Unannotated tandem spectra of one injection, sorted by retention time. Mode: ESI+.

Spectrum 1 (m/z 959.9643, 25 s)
98.9195 (5)
107.9721 (6)
370.7549 (4)
390.7561 (8)
430.6855 (9)
448.6671 (6)
516.7048 (7)
534.6828 (6)
536.6720 (7)
780.4344 (6)
782.4462 (5)
888.3691 (5)
895.4334 (7)
906.0453 (7)
919.4615 (7)
920.3701 (4)
959.9616 (100)

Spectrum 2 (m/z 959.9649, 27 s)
364.7157 (5)
374.7400 (4)
430.6942 (7)
546.6188 (3)
548.6146 (3)
672.4228 (5)
770.4909 (4)
824.4238 (5)
888.3797 (3)
892.5195 (6)
959.9666 (100)

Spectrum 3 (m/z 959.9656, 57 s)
828.0593 (4)
846.8892 (4)
959.9670 (100)

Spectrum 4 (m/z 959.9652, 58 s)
787.7485 (4)
842.5414 (3)
959.9646 (100)

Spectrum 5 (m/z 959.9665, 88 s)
499.8199 (4)
680.0704 (4)
850.2831 (4)
959.9653 (100)

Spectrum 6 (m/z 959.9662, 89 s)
397.0100 (5)
941.4599 (5)
959.9686 (100)

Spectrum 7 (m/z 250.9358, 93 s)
116.9287 (7)
138.9674 (6)
149.9124 (8)
152.9533 (9)
163.9599 (14)
166.9630 (13)
168.9236 (9)
170.9193 (8)
172.9743 (17)
182.9142 (8)
189.0432 (8)
190.9290 (8)
194.9083 (6)
195.9434 (9)
198.9313 (42)
202.9093 (8)
203.9377 (6)
206.1986 (8)
212.9213 (13)
214.9155 (7)
216.9397 (32)
228.9240 (6)
229.9026 (8)
230.9260 (18)
232.9189 (7)
234.9499 (100)
235.9478 (16)
240.0163 (8)

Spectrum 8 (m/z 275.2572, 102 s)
134.9407 (15)
158.9256 (12)
180.9466 (12)
183.9137 (10)
185.9260 (9)
191.9450 (7)
194.9381 (7)
195.9129 (15)
198.9294 (36)
208.8802 (9)
211.9255 (6)
212.9175 (10)
213.9268 (11)
215.8954 (6)
216.9415 (46)
218.9357 (13)
221.9317 (8)
223.9322 (7)
230.9151 (7)
232.9296 (12)
234.9513 (100)
235.9543 (14)
235.9884 (6)
236.9504 (23)
252.9638 (14)
253.9713 (6)
254.9489 (8)
257.9665 (18)

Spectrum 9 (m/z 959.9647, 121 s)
96.6025 (6)
782.0419 (5)
895.0685 (5)
959.9664 (100)

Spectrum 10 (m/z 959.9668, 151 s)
818.6086 (6)
959.9637 (100)

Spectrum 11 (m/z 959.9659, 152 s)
689.1138 (6)
959.9641 (100)

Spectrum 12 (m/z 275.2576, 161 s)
134.9434 (27)
151.9190 (9)
152.9508 (9)
162.9348 (13)
170.9689 (15)
180.9186 (11)
180.9473 (14)
186.9260 (7)
195.9064 (9)
198.9313 (10)
199.9296 (7)
212.9189 (18)
213.9190 (18)
214.9287 (7)
216.9402 (37)
217.9291 (9)
218.9397 (10)
229.0652 (7)
230.9303 (18)
234.9528 (100)
235.9490 (11)
236.9507 (9)
239.9424 (7)
250.9382 (15)
252.9605 (31)
254.9471 (7)
257.9361 (7)
257.9637 (20)

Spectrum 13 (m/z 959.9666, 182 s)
551.7891 (5)
817.5673 (5)
959.9642 (100)

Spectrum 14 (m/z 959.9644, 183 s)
449.8297 (7)
658.9103 (5)
957.9717 (7)
959.9636 (100)

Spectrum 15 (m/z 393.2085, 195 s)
113.0960 (9)
120.0855 (13)
171.1492 (9)
176.9497 (9)
192.0982 (7)
230.9290 (8)
233.1635 (10)
264.0606 (8)
267.1620 (8)
288.3319 (8)
309.1414 (10)
321.3840 (9)
321.8405 (8)
322.1188 (8)
329.8402 (9)
333.8777 (9)
349.8665 (10)
350.1990 (10)
354.8846 (14)
358.3552 (8)
359.8836 (8)
368.3703 (8)
368.8628 (11)
373.0454 (9)
376.3830 (8)
377.1164 (8)
377.9032 (8)
393.2088 (100)

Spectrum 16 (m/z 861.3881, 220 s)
120.0816 (11)
159.0918 (12)
284.1813 (8)
363.1180 (7)
366.1445 (7)
599.8917 (8)
652.9634 (7)
719.5649 (7)
723.8818 (7)
777.8766 (7)
783.8561 (7)
789.1042 (7)
816.9593 (7)
824.3311 (9)
826.3879 (9)
828.6762 (7)
829.5925 (8)
830.7384 (12)
831.8967 (7)
834.0892 (8)
850.3991 (7)
850.5997 (8)
854.1322 (18)
855.1960 (7)
856.7030 (7)
857.1448 (12)
857.6766 (9)
861.3926 (100)

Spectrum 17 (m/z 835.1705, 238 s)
267.1062 (4)
418.0106 (7)
431.0422 (5)
433.0434 (10)
449.0470 (100)
450.0513 (33)
451.0454 (42)
452.0450 (11)
568.6968 (6)
673.7169 (6)

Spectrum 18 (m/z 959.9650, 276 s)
109.0782 (8)
120.0811 (10)
201.1260 (8)
568.2324 (6)
711.6229 (9)
959.9652 (100)

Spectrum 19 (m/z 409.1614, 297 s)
260.9063 (7)
265.1413 (7)
271.2356 (11)
301.8813 (7)
318.0060 (7)
320.3752 (7)
323.2219 (9)
341.2327 (9)
350.8712 (6)
352.3869 (7)
352.8646 (5)
354.8859 (6)
359.2555 (8)
366.8755 (7)
368.1870 (7)
368.8735 (6)
370.8809 (8)
377.1240 (7)
380.1811 (7)
409.1629 (100)

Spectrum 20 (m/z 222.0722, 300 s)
93.0301 (3)
121.0300 (4)
121.0639 (2)
134.9405 (6)
135.9435 (2)
136.9409 (2)
138.9645 (2)
149.0237 (100)
150.0281 (12)
152.9530 (4)
156.9772 (2)
158.9769 (3)
162.9347 (6)
168.9890 (3)
170.9613 (2)
174.9851 (2)
176.9776 (2)
177.0552 (23)
178.0590 (5)
180.9483 (4)
181.9125 (3)
181.9840 (4)
198.0011 (2)
198.9568 (4)
200.9243 (3)
207.0436 (3)
210.9490 (3)

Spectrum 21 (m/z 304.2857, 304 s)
118.0844 (19)
122.0844 (13)
134.9410 (6)
144.9970 (6)
199.0428 (8)
206.8932 (16)
207.0307 (10)
211.8829 (8)
211.9669 (9)
224.8977 (6)
225.0450 (7)
230.9283 (5)
235.9166 (6)
242.8947 (6)
243.0679 (5)
245.0767 (36)
246.0880 (10)
249.9530 (9)
256.2616 (10)
260.9182 (11)
261.9612 (7)
263.9066 (10)
269.9302 (10)
273.9300 (8)
281.9309 (6)
281.9932 (7)
293.2268 (9)
304.2836 (100)

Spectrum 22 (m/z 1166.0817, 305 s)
245.0790 (100)
246.0820 (15)
263.0857 (5)
943.9854 (11)

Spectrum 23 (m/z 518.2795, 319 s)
132.0631 (8)
211.0067 (9)
215.1199 (10)
221.1471 (7)
339.7082 (8)
373.0186 (9)
374.1833 (8)
397.9059 (9)
409.7946 (5)
452.7406 (8)
469.2515 (9)
470.7906 (11)
470.8502 (5)
476.3430 (9)
489.5027 (6)
498.4872 (14)
499.0069 (10)
501.2128 (6)
507.4966 (15)
515.1998 (8)
515.2728 (12)
515.7617 (13)
515.8049 (15)
518.2763 (100)

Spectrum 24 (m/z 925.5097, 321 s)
789.9851 (9)
808.8112 (6)
922.0067 (100)
922.2473 (6)
923.0075 (44)
923.1822 (4)
925.5113 (22)

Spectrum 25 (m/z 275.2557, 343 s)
149.0567 (9)
158.9411 (9)
169.0512 (13)
170.1515 (8)
180.9464 (21)
198.9294 (19)
200.9323 (10)
208.0416 (9)
212.9232 (8)
214.0754 (8)
214.9194 (12)
215.9285 (8)
216.9403 (36)
226.9211 (8)
227.0769 (18)
230.9198 (8)
234.9517 (100)
235.0738 (16)
235.9491 (15)
236.0877 (10)
236.9494 (11)
243.9139 (8)
245.0973 (8)
250.9410 (12)
252.9589 (16)
254.9690 (10)
257.9646 (22)
261.9250 (9)

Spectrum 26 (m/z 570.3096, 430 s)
105.0732 (12)
133.0866 (15)
271.1426 (7)
361.1775 (6)
372.1658 (5)
452.8445 (5)
505.4689 (7)
505.7799 (7)
507.8261 (6)
508.8009 (8)
522.8281 (6)
529.7986 (6)
531.1423 (8)
567.3086 (14)
568.3041 (6)
570.3065 (100)

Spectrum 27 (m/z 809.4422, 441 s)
207.9950 (5)
347.1881 (5)
479.2369 (5)
631.7250 (8)
658.7573 (4)
724.6313 (6)
809.4417 (100)

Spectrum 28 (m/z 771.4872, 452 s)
220.1657 (8)
569.4269 (7)
570.7830 (5)
640.7004 (5)
771.4849 (100)

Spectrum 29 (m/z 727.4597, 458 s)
184.1130 (2)
463.2379 (3)
601.3315 (2)
718.4559 (2)
727.4573 (100)

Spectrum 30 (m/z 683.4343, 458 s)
200.1063 (2)
597.3188 (2)
683.4327 (100)

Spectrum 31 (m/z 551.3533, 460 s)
227.1278 (5)
287.1411 (4)
331.1734 (4)
401.3245 (5)
501.4795 (6)
519.0117 (6)
525.9932 (4)
551.3550 (100)

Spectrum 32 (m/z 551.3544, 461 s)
156.0823 (3)
186.0861 (3)
199.0945 (3)
435.8226 (3)
438.8181 (4)
465.2520 (4)
479.2371 (2)
502.5718 (4)
551.3544 (100)

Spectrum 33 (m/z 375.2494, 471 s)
227.1278 (10)
230.9561 (9)
304.9017 (8)
309.9086 (9)
313.2119 (9)
317.8853 (8)
322.9022 (6)
336.8848 (9)
338.9091 (6)
352.8751 (5)
352.9016 (13)
354.8771 (9)
375.2531 (100)

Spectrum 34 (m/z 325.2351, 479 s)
150.9822 (5)
170.9591 (5)
222.8858 (6)
254.8672 (5)
255.8721 (6)
263.9040 (4)
268.2748 (6)
285.2805 (7)
286.2869 (5)
286.8983 (4)
290.8997 (5)
299.8947 (6)
300.9112 (3)
303.2781 (3)
316.0582 (5)
323.0507 (5)
323.2560 (5)
325.2339 (100)

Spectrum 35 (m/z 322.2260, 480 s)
112.0241 (28)
131.0096 (21)
223.0485 (16)
247.0888 (29)
252.9124 (18)
284.9124 (26)
285.1740 (23)
285.2414 (34)
286.0538 (21)
290.9002 (39)
293.2468 (29)
303.1860 (20)
308.2303 (24)
308.9079 (21)
320.1752 (21)
322.2274 (100)

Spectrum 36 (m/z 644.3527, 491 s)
331.1741 (9)
361.1839 (12)
406.2877 (8)
419.7164 (8)
546.8113 (8)
576.7897 (5)
582.7488 (9)
584.7546 (7)
597.4395 (6)
611.3187 (9)
641.3365 (8)
641.8351 (6)
642.3444 (6)
644.3535 (100)

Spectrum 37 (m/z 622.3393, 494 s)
146.0611 (6)
251.1378 (6)
331.1647 (6)
349.1784 (8)
353.6756 (6)
428.2050 (7)
435.2160 (4)
534.7990 (4)
563.7700 (6)
619.3438 (5)
619.4258 (7)
620.3242 (8)
620.8140 (5)
622.3389 (100)

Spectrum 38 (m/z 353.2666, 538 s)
112.0271 (7)
131.0003 (10)
149.0086 (4)
205.8589 (4)
212.9235 (3)
222.9062 (3)
230.9270 (3)
272.8779 (3)
288.9186 (5)
289.9033 (3)
295.1988 (6)
296.1858 (3)
304.8741 (4)
313.2102 (3)
314.2197 (3)
314.8894 (5)
331.2213 (3)
333.2130 (4)
350.7626 (12)
351.2542 (3)
353.2656 (100)

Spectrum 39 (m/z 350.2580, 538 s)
100.9965 (8)
112.0271 (8)
131.0058 (10)
149.0156 (7)
223.0473 (6)
231.1416 (24)
232.1424 (8)
295.1953 (6)
296.1886 (6)
302.8852 (10)
308.2599 (6)
313.2090 (9)
314.2263 (8)
329.8997 (8)
331.2169 (10)
344.8680 (9)
350.2590 (100)

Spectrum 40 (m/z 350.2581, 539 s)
112.0285 (88)
113.0328 (8)
121.0316 (20)
123.1197 (11)
131.0025 (28)
131.0230 (11)
149.0101 (15)
223.0455 (24)
224.0567 (11)
231.1443 (13)
232.1382 (11)
232.9309 (7)
258.8885 (7)
284.8833 (13)
295.2001 (25)
296.1898 (10)
302.8888 (13)
303.1854 (7)
307.2624 (7)
313.2031 (39)
313.2845 (7)
314.2105 (7)
315.2157 (10)
320.8889 (8)
329.2066 (10)
331.2179 (22)
332.2185 (9)
350.2570 (100)

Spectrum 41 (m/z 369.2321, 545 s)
112.0300 (8)
112.9879 (4)
131.0031 (10)
149.0157 (4)
167.0255 (3)
223.0500 (11)
224.0399 (4)
231.1433 (2)
295.1920 (11)
296.1979 (2)
313.2013 (11)
314.2110 (4)
327.2607 (3)
331.2121 (25)
332.2109 (3)
336.2585 (3)
344.9188 (4)
349.2833 (3)
350.2577 (100)
350.7588 (38)
351.2588 (13)
351.7652 (3)
352.2588 (8)
359.2205 (3)
359.2654 (7)
359.7648 (4)
360.7715 (3)

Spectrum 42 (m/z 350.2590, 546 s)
112.0284 (6)
121.0358 (2)
131.0007 (11)
149.0112 (4)
167.0294 (1)
191.0250 (1)
223.0478 (6)
224.0504 (1)
231.1398 (7)
233.1366 (1)
237.1130 (1)
239.2392 (1)
271.9775 (1)
292.7527 (1)
295.1951 (4)
296.1941 (2)
313.2024 (13)
313.2762 (2)
314.2074 (3)
314.2829 (1)
315.2066 (1)
319.7061 (1)
323.1467 (1)
331.2151 (13)
332.2187 (2)
333.2145 (1)
339.0822 (1)
350.2571 (100)

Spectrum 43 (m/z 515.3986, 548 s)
112.0287 (11)
131.0028 (3)
149.0129 (2)
212.1372 (2)
223.0492 (11)
231.1437 (14)
232.1461 (1)
240.1484 (2)
295.1951 (7)
313.2061 (8)
313.2753 (3)
314.2095 (1)
331.2121 (8)
332.2179 (1)
349.2243 (1)
350.2585 (100)
350.7595 (35)
351.2604 (10)
351.7617 (2)
352.2565 (3)
359.2638 (3)
359.7580 (1)
387.2383 (12)
388.2451 (3)
389.2488 (1)
405.2528 (3)
515.3968 (25)

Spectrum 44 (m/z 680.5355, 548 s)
231.1434 (5)
350.2590 (26)
350.7596 (11)
351.2608 (2)
353.2676 (100)
354.2695 (13)
387.2406 (2)
515.3965 (18)
515.8980 (10)
516.4011 (4)
516.8997 (1)

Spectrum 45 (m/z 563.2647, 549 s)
295.1891 (7)
313.1930 (6)
331.2251 (6)
399.7679 (5)
445.2397 (9)
490.2394 (20)
504.2434 (16)
505.2645 (14)
525.2275 (6)
560.3776 (8)
563.2640 (100)

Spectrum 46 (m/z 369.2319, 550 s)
112.0289 (6)
113.0326 (2)
131.0009 (11)
132.0103 (2)
137.1317 (2)
149.0152 (3)
203.1314 (2)
223.0481 (12)
224.0544 (2)
231.1468 (5)
287.1763 (2)
295.1951 (7)
296.2008 (5)
313.2037 (10)
314.2067 (3)
315.2056 (2)
331.2159 (15)
332.2168 (3)
333.2132 (2)
349.2204 (2)
349.7388 (2)
350.2578 (100)
350.7597 (46)
350.8600 (2)
351.2609 (14)
351.7661 (3)
352.2470 (3)
359.2651 (6)

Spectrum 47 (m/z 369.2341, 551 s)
109.1058 (2)
112.0286 (13)
121.0323 (3)
131.0020 (5)
132.0055 (2)
149.0132 (4)
205.0539 (2)
207.9414 (3)
223.0470 (9)
231.1456 (4)
295.1978 (16)
296.1919 (4)
313.2066 (15)
313.2789 (4)
314.2100 (6)
317.1968 (3)
331.2140 (14)
332.2222 (3)
333.2148 (4)
336.2439 (4)
350.2137 (3)
350.2579 (100)
350.3741 (3)
350.7586 (46)
351.2634 (9)
352.2488 (3)
359.2578 (7)
367.2002 (3)

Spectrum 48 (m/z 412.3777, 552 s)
98.9702 (8)
112.9914 (5)
131.0030 (10)
159.1155 (6)
162.1121 (58)
163.1130 (15)
180.9599 (6)
193.0867 (7)
237.9320 (7)
295.1939 (66)
296.1918 (14)
313.2062 (96)
314.2110 (9)
319.1884 (6)
331.2172 (100)
332.2210 (19)
335.8662 (6)
337.1957 (6)
349.2253 (6)
350.2615 (6)
350.8689 (6)
354.2646 (11)
367.0585 (7)
368.8756 (6)
369.2492 (17)
369.7305 (13)
387.2369 (16)
412.3771 (73)

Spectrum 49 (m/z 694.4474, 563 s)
104.1098 (8)
290.9359 (8)
691.4338 (6)
694.4500 (100)

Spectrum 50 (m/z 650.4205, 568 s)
122.0917 (6)
553.2567 (11)
554.2607 (13)
647.4363 (9)
648.4313 (6)
650.4214 (100)

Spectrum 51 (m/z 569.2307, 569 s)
503.3476 (3)
522.8240 (4)
534.2131 (3)
569.2281 (100)

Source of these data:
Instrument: maXis
Study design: Subgingival and supragingival biofilms from adults with chronic periodontitis were sampled before and after a sodium hypochlorite or water rinse. Metabolite profiles were measured by LC-MS/MS and related to pocket depth and treatment over three visits.
Clinical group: chronic periodontitis
Time: month 3 (visit 3)
Method: C18 reversed-phase UPLC, maXis Q-TOF, positive ESI
Data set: Periodontitis
Repository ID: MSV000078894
